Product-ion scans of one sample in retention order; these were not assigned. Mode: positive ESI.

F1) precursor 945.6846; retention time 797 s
ABUNDANT, over 25%: 945.681
LOW ABUNDANCE, up to 5%: 945.844,945.918

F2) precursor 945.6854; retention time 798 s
ABUNDANT, over 25%: 945.681
LOW ABUNDANCE, up to 5%: 911.658,694.568

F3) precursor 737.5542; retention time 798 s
ABUNDANT, over 25%: 737.551
LOW ABUNDANCE, up to 5%: 735.996,455.296

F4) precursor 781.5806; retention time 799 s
ABUNDANT, over 25%: 781.578
LOW ABUNDANCE, up to 5%: 227.200,624.914

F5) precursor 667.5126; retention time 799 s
ABUNDANT, over 25%: 667.509

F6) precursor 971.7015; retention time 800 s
ABUNDANT, over 25%: 971.696
LOW ABUNDANCE, up to 5%: 937.686,938.687

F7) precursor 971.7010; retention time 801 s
ABUNDANT, over 25%: 971.697
LOW ABUNDANCE, up to 5%: 937.693,938.680

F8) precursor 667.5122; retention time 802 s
ABUNDANT, over 25%: 667.510

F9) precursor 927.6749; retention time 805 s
ABUNDANT, over 25%: 927.672
LOW ABUNDANCE, up to 5%: 893.666

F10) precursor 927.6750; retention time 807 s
ABUNDANT, over 25%: 927.671
LOW ABUNDANCE, up to 5%: 893.670,894.648

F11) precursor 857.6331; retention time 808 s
ABUNDANT, over 25%: 857.630
LOW ABUNDANCE, up to 5%: 857.770,857.835

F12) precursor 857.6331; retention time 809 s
ABUNDANT, over 25%: 857.629
LOW ABUNDANCE, up to 5%: 857.835

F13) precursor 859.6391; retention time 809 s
ABUNDANT, over 25%: 858.632,859.636
LOW ABUNDANCE, up to 5%: 858.838,858.771,859.841

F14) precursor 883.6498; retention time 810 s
ABUNDANT, over 25%: 883.645
LOW ABUNDANCE, up to 5%: 883.858,883.794

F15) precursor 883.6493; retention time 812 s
ABUNDANT, over 25%: 883.645
LOW ABUNDANCE, up to 5%: 883.858

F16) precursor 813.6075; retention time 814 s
ABUNDANT, over 25%: 813.605
LOW ABUNDANCE, up to 5%: 813.795,813.734

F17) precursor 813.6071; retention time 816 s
ABUNDANT, over 25%: 813.603

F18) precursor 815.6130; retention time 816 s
ABUNDANT, over 25%: 815.611
LOW ABUNDANCE, up to 5%: 420.157

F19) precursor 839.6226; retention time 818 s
ABUNDANT, over 25%: 839.619

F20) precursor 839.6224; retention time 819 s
ABUNDANT, over 25%: 839.619
LOW ABUNDANCE, up to 5%: 839.818

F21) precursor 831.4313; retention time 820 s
ABUNDANT, over 25%: 555.220,603.220,831.427
LESS ABUNDANT, 5 to 25%: 270.986,556.221,321.180,199.062,82.109,125.149,273.180,299.312,316.816,695.507,177.879,539.501,709.557
LOW ABUNDANCE, up to 5%: 450.393,126.965,56.892,407.651,64.968,196.877,187.022,69.899,50.053

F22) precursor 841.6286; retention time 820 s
ABUNDANT, over 25%: 841.626
LOW ABUNDANCE, up to 5%: 805.598,502.599,445.841,524.105,495.693,228.737,87.898,584.498,540.702,166.003,76.045,299.765,104.070

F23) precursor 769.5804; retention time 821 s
ABUNDANT, over 25%: 769.577
LOW ABUNDANCE, up to 5%: 769.751,769.702

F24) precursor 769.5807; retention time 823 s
ABUNDANT, over 25%: 769.578

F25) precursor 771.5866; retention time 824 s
ABUNDANT, over 25%: 771.585
LOW ABUNDANCE, up to 5%: 102.867,335.702

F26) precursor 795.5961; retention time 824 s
ABUNDANT, over 25%: 795.593
LOW ABUNDANCE, up to 5%: 227.200

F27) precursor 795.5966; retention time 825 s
ABUNDANT, over 25%: 795.593

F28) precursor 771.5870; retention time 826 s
ABUNDANT, over 25%: 771.588
LOW ABUNDANCE, up to 5%: 543.377,206.936,308.381,516.492,70.060,309.230,151.154,72.951

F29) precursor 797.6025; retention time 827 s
ABUNDANT, over 25%: 797.599
LOW ABUNDANCE, up to 5%: 144.180,222.858,381.423,83.069,213.093,321.779,371.228,387.094,713.653,494.121,363.666

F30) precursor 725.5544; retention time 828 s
ABUNDANT, over 25%: 725.551

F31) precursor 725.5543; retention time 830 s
ABUNDANT, over 25%: 725.551

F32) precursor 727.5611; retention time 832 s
ABUNDANT, over 25%: 727.560
LOW ABUNDANCE, up to 5%: 119.883,152.845

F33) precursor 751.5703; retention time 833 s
ABUNDANT, over 25%: 751.566
LOW ABUNDANCE, up to 5%: 227.200,551.386

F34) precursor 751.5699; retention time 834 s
ABUNDANT, over 25%: 751.567

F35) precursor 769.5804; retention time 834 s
ABUNDANT, over 25%: 769.576
LOW ABUNDANCE, up to 5%: 513.340,569.406,541.368,195.003,502.222

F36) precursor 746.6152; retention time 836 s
ABUNDANT, over 25%: 227.200,309.278
LESS ABUNDANT, 5 to 25%: 195.003,184.074,343.716,238.813,665.295,520.392
LOW ABUNDANCE, up to 5%: 716.936,607.701,362.660,111.119,510.848,572.281,83.955,65.959,55.078,69.002

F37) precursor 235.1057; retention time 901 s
ABUNDANT, over 25%: 235.105,151.038
LESS ABUNDANT, 5 to 25%: 111.053
LOW ABUNDANCE, up to 5%: 217.121,189.126,175.074,217.084,175.111,189.091,179.106,193.122,161.095,207.137,151.075,217.158,207.101,217.196,179.069

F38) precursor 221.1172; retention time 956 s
ABUNDANT, over 25%: 221.114
LESS ABUNDANT, 5 to 25%: 165.054,179.105,175.111,161.095,203.105,147.080,121.064,175.075,193.122,133.101,161.132,203.070,161.059,179.070
LOW ABUNDANCE, up to 5%: 151.075,203.143,193.085,175.148,163.073,165.091,189.091,168.871,55.061,65.034

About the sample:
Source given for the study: environmental samples
MS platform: LTQ Orbitrap Elite
Material: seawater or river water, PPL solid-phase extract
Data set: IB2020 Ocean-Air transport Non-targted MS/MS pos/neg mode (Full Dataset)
